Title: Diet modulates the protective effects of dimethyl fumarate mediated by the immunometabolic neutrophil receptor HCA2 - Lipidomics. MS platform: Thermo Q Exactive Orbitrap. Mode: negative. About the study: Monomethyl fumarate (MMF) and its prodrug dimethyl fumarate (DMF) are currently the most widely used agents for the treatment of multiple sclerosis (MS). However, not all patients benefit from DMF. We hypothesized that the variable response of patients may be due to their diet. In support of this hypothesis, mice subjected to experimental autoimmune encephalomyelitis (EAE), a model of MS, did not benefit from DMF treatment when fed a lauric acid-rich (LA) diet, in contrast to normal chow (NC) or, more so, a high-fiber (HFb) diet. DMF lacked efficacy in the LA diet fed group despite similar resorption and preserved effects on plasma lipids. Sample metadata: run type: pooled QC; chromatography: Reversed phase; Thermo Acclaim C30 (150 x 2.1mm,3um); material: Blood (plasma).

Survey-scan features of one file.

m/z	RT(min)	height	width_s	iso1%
1275.557	15.54	6.3e4	25	75
1212.635	15.54	6.3e4	25	-
857.764	15.54	6.2e4	11	-
1672.364	15.54	5.7e4	9	-
1875.318	15.54	4.6e4	9	-
1391.549	15.54	3.9e4	11	-
1061.641	15.59	6.8e5	18	59
798.659	15.59	6.2e5	16	56
1129.628	15.59	5.1e5	18	65
1197.615	15.59	3.7e5	18	60
1265.602	15.59	2.8e5	19	56
1333.589	15.59	2.0e5	18	59
814.600	15.59	1.8e5	15	44
840.615	15.59	1.5e5	18	47
1401.577	15.59	1.5e5	22	69
1003.609	15.59	1.2e5	16	-
1207.572	15.59	7.5e4	18	66
1537.552	15.59	6.9e4	18	69
1415.595	15.59	6.7e4	23	68
1255.572	15.59	5.7e4	17	73
1347.607	15.59	5.3e4	27	84
1140.587	15.59	5.2e4	13	110
1323.561	15.59	5.2e4	19	66
1005.620	15.59	5.0e4	13	-
1483.582	15.59	4.7e4	26	74
1282.587	15.59	4.6e4	19	71
1336.607	15.59	4.5e4	14	-
962.649	15.59	4.2e4	16	-
898.583	15.59	3.7e4	37	-
1055.624	15.59	3.7e4	10	-
1469.566	15.62	1.1e5	18	76
1161.738	15.62	1.0e5	20	80
666.604	15.62	8.3e4	17	-
1187.753	15.62	6.9e4	18	-
944.675	15.62	4.4e4	12	-
1551.569	15.62	4.1e4	22	68
1073.605	15.62	4.0e4	24	-
527.513	15.64	4.8e4	7	-
544.883	15.64	4.2e4	78	-
802.486	15.64	4.0e4	32	119
1147.620	15.64	3.8e4	13	-
663.350	15.67	1.0e5	7	-
673.378	15.67	9.2e4	11	43
1335.601	15.67	8.8e4	17	-
980.661	15.67	5.0e4	20	-
860.851	15.67	4.8e4	34	-
565.127	15.67	4.1e4	76	-
665.348	15.67	4.1e4	7	-
527.128	15.67	4.0e4	7	-
957.743	15.67	3.9e4	16	-
657.581	15.67	3.7e4	13	-
1564.910	15.70	1.4e5	13	88
640.591	15.70	1.4e5	12	37
792.593	15.70	1.2e5	8	58
1383.877	15.70	1.0e5	11	74
804.578	15.70	9.8e4	67	49
1451.866	15.70	5.8e4	9	-
1633.899	15.70	5.8e4	9	-
795.612	15.70	4.0e4	10	-
864.615	15.73	1.8e5	12	51
874.598	15.73	1.6e5	22	46
842.630	15.73	6.9e4	15	-
594.585	15.73	6.3e4	12	-
1004.729	15.73	4.7e4	10	-
826.531	15.73	3.7e4	12	-
806.610	15.77	6.3e5	22	52
886.658	15.77	6.0e5	17	62
700.605	15.77	5.7e5	14	-
727.624	15.77	3.8e5	14	42
637.592	15.77	1.8e5	10	-
1007.671	15.77	1.4e5	18	61
754.660	15.77	8.9e4	10	44
1039.725	15.77	8.6e4	10	45
703.609	15.77	7.9e4	20	-
942.586	15.77	7.4e4	17	-
1211.633	15.77	7.4e4	31	-
778.621	15.77	7.0e4	12	49
654.583	15.77	6.9e4	10	-
1010.573	15.77	6.3e4	15	46
1144.647	15.77	5.1e4	33	-
958.810	15.77	4.3e4	12	73
1090.621	15.77	4.3e4	14	-
1078.562	15.77	3.8e4	17	-
676.799	15.77	3.7e4	19	-
627.562	15.77	3.7e4	8	-
932.603	15.77	3.6e4	8	-
854.677	15.80	7.9e5	12	53
782.610	15.80	5.9e5	12	47
833.679	15.80	5.5e5	14	47
808.670	15.80	3.1e5	12	61
939.684	15.80	2.7e5	17	66
752.563	15.80	2.5e5	12	42
1036.756	15.80	2.4e5	10	58
1075.658	15.80	1.3e5	17	54
811.672	15.80	1.3e5	15	-
726.548	15.80	1.2e5	12	51
970.732	15.80	1.2e5	10	71
954.646	15.80	1.1e5	17	55
850.598	15.80	1.1e5	14	51
901.666	15.80	1.0e5	15	53
